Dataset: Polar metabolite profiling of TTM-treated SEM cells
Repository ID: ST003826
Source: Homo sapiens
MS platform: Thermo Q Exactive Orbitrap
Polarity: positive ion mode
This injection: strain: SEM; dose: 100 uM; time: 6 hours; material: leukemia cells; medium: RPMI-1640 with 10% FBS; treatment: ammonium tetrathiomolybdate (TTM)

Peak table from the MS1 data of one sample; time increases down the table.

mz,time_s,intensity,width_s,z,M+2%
444.114,658,1.3e5,41,-,-
297.072,658,1.2e5,27,-,-
426.992,658,1.2e5,9,-,-
160.181,658,1.1e5,10,-,-
459.126,658,1.1e5,14,-,-
289.055,659,5.4e5,29,-,-
618.076,659,1.8e5,21,-,-
428.083,659,1.6e5,60,-,-
472.131,659,1.3e5,48,-,-
267.072,659,1.2e5,8,-,-
492.137,659,1.2e5,14,-,-
356.119,660,3.7e5,60,-,-
299.038,660,3.0e5,16,-,-
173.056,660,1.3e5,16,-,-
415.099,660,1.2e5,9,-,-
364.067,661,2.0e5,15,-,-
140.035,661,1.3e5,83,-,-
403.099,661,1.1e5,8,-,-
303.048,662,2.6e5,22,-,-
382.146,662,2.6e5,10,-,-
466.121,662,2.4e5,86,-,-
203.067,662,1.4e5,35,-,-
166.098,662,1.2e5,206,-,-
416.119,662,1.2e5,35,-,-
289.104,662,1.2e5,8,-,-
349.125,662,1.1e5,10,-,-
396.115,664,5.5e5,67,-,-
235.093,664,1.9e5,25,-,-
336.130,664,1.6e5,25,-,-
181.061,664,1.6e5,55,-,-
414.104,664,1.5e5,61,-,-
144.139,664,1.5e5,195,-,-
482.116,664,1.3e5,21,-,-
419.131,664,1.2e5,8,-,-
157.134,664,1.2e5,12,-,-
255.062,665,3.9e5,20,-,-
447.126,665,3.0e5,23,-,-
352.088,666,5.6e5,72,-,-
359.071,666,5.0e5,14,-,-
277.067,666,4.2e5,19,-,-
188.056,666,3.0e5,21,-,-
442.121,666,2.4e5,60,-,-
240.051,666,1.7e5,76,-,-
205.082,666,1.6e5,14,-,-
435.125,666,1.5e5,14,-,-
303.119,666,1.4e5,10,-,-
307.078,666,1.3e5,10,-,-
134.045,666,1.1e5,6,-,-
414.126,667,2.4e5,65,-,-
283.057,667,2.3e5,19,-,-
374.072,667,2.0e5,78,-,-
375.115,667,2.0e5,12,-,-
470.152,667,1.4e5,42,-,-
340.029,667,1.3e5,14,-,-
399.104,667,1.3e5,12,-,-
362.120,668,8.0e5,14,1,-
249.072,668,3.6e5,16,-,-
286.056,668,3.4e5,65,-,-
321.093,668,2.4e5,72,-,-
319.114,668,2.0e5,28,-,-
744.085,668,2.0e5,21,-,-
247.057,668,1.9e5,21,-,-
141.066,668,1.8e5,35,-,-
456.137,668,1.8e5,85,-,-
447.076,668,1.7e5,27,-,-
427.098,668,1.4e5,9,-,-
237.051,668,1.2e5,8,-,-
330.094,668,1.2e5,8,-,-
333.044,669,3.8e5,19,-,-
379.088,669,1.9e5,22,-,-
387.054,669,1.6e5,23,-,-
401.071,669,1.6e5,24,-,-
298.056,669,1.6e5,74,-,-
389.072,669,1.6e5,48,-,-
382.078,669,1.2e5,42,-,-
508.132,669,1.2e5,38,-,-
538.143,669,1.2e5,49,-,-
412.089,669,1.1e5,24,-,-
472.110,669,1.1e5,37,-,-
334.089,671,1.3e5,10,-,-
170.082,672,1.3e5,26,-,-
277.104,673,8.8e5,13,-,-
327.081,673,5.6e5,12,-,-
381.044,673,4.7e5,13,-,-
363.152,673,3.8e5,14,-,-
316.067,673,3.7e5,80,-,-
332.061,673,2.4e5,49,-,-
271.045,673,1.6e5,21,-,-
434.130,673,1.2e5,17,-,-
462.148,673,1.2e5,7,-,-
343.055,673,1.1e5,5,-,-
243.050,674,3.4e5,16,-,-
252.993,674,2.7e5,41,-,-
436.110,674,2.7e5,77,-,-
325.077,674,2.4e5,14,-,-
404.026,674,2.3e5,16,-,-
329.049,674,2.2e5,27,-,-
409.098,674,1.9e5,41,-,-
419.082,674,1.8e5,44,-,-
478.121,674,1.7e5,62,-,-
